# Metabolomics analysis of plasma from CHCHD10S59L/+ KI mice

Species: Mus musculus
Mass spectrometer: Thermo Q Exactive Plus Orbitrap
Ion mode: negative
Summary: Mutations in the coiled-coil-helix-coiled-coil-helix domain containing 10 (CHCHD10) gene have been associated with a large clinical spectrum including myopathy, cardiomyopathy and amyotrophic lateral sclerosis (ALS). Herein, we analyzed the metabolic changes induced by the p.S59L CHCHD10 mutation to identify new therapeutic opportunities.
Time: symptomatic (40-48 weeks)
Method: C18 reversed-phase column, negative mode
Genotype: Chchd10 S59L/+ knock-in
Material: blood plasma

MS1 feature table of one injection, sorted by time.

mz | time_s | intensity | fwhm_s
554.719 | 1 | 5.9e5 | 1
424.784 | 1 | 3.7e5 | 2
264.874 | 1 | 1.5e5 | 5
482.790 | 1 | 9.2e5 | 2
334.864 | 1 | 8.0e5 | 5
408.789 | 1 | 7.6e5 | 2
335.862 | 1 | 6.4e5 | 5
298.835 | 1 | 5.6e5 | 5
321.873 | 1 | 4.3e5 | 7
262.859 | 1 | 4.2e5 | 5
498.785 | 1 | 4.2e5 | 5
306.869 | 1 | 4.1e5 | 5
349.868 | 1 | 4.1e5 | 7
453.787 | 1 | 3.5e5 | 7
340.855 | 1 | 2.4e5 | 7
484.790 | 1 | 2.3e5 | 2
280.869 | 1 | 2.0e5 | 5
300.832 | 1 | 1.7e5 | 6
334.880 | 1 | 1.7e5 | 8
421.798 | 1 | 1.6e5 | 5
386.842 | 2 | 2.8e5 | 6
362.876 | 5 | 2.5e5 | 23
136.871 | 11 | 1.8e5 | 16
160.841 | 12 | 7.8e5 | 13
162.838 | 12 | 7.5e5 | 13
343.995 | 12 | 7.2e5 | 1
164.835 | 12 | 2.3e5 | 13
87.007 | 14 | 3.2e5 | 23
119.034 | 14 | 3.0e5 | 5
170.832 | 15 | 4.4e5 | 16
172.829 | 16 | 2.3e5 | 15
168.835 | 17 | 2.9e5 | 16
290.854 | 19 | 2.7e5 | 11
117.918 | 19 | 2.9e5 | 2
173.925 | 19 | 6.2e5 | 8
118.926 | 21 | 9.7e5 | 5
163.897 | 21 | 2.0e5 | 7
257.857 | 22 | 2.8e5 | 22
136.891 | 22 | 4.0e5 | 22
159.893 | 22 | 3.6e5 | 25
161.893 | 22 | 2.1e5 | 24
306.860 | 22 | 1.8e5 | 23
190.888 | 23 | 1.5e5 | 25
68.994 | 25 | 4.9e5 | 3
117.918 | 25 | 4.4e5 | 10
156.894 | 25 | 3.1e5 | 26
68.994 | 26 | 4.6e5 | 2
160.892 | 26 | 3.4e5 | 27
199.851 | 27 | 1.9e5 | 20
135.894 | 27 | 1.6e5 | 21
68.994 | 28 | 5.4e5 | 13
194.924 | 28 | 2.1e5 | 28
142.928 | 28 | 1.5e5 | 20
348.860 | 28 | 2.8e5 | 23
173.871 | 28 | 2.0e5 | 18
117.924 | 28 | 1.8e5 | 12
87.007 | 28 | 3.4e5 | 18
116.940 | 28 | 2.0e5 | 2
162.893 | 29 | 4.8e5 | 26
100.925 | 30 | 2.4e5 | 13
224.861 | 30 | 1.9e5 | 20
216.853 | 30 | 4.4e5 | 20
192.928 | 30 | 5.2e5 | 29
145.923 | 30 | 3.2e5 | 21
100.925 | 31 | 3.2e5 | 10
119.034 | 31 | 3.0e5 | 26
205.861 | 31 | 2.7e5 | 19
158.892 | 31 | 2.1e5 | 25
233.931 | 31 | 7.0e5 | 25
161.925 | 31 | 1.8e5 | 22
100.932 | 31 | 1.6e5 | 11
200.858 | 33 | 2.4e5 | 15
329.839 | 33 | 2.1e5 | 17
164.895 | 33 | 2.0e5 | 27
342.825 | 33 | 3.0e5 | 18
218.853 | 33 | 3.0e5 | 18
205.935 | 33 | 5.0e5 | 23
239.903 | 33 | 8.4e5 | 22
217.861 | 33 | 4.0e5 | 17
285.909 | 33 | 3.2e5 | 21
191.846 | 33 | 2.0e5 | 19
395.781 | 33 | 1.7e5 | 14
467.712 | 34 | 1.5e5 | 13
311.852 | 34 | 4.2e5 | 19
203.845 | 34 | 2.1e5 | 18
378.779 | 34 | 1.0e6 | 17
262.851 | 35 | 5.2e5 | 18
350.859 | 35 | 4.9e5 | 18
353.856 | 35 | 3.3e5 | 17
356.831 | 35 | 3.0e5 | 18
311.834 | 35 | 2.6e5 | 19
208.935 | 35 | 2.4e5 | 21
413.792 | 35 | 2.4e5 | 11
379.779 | 35 | 2.0e5 | 12
441.787 | 35 | 1.9e5 | 13
199.899 | 35 | 1.9e5 | 25
324.859 | 36 | 5.5e5 | 18
500.785 | 36 | 3.0e5 | 18
287.776 | 36 | 2.9e5 | 16
241.883 | 36 | 2.7e5 | 20
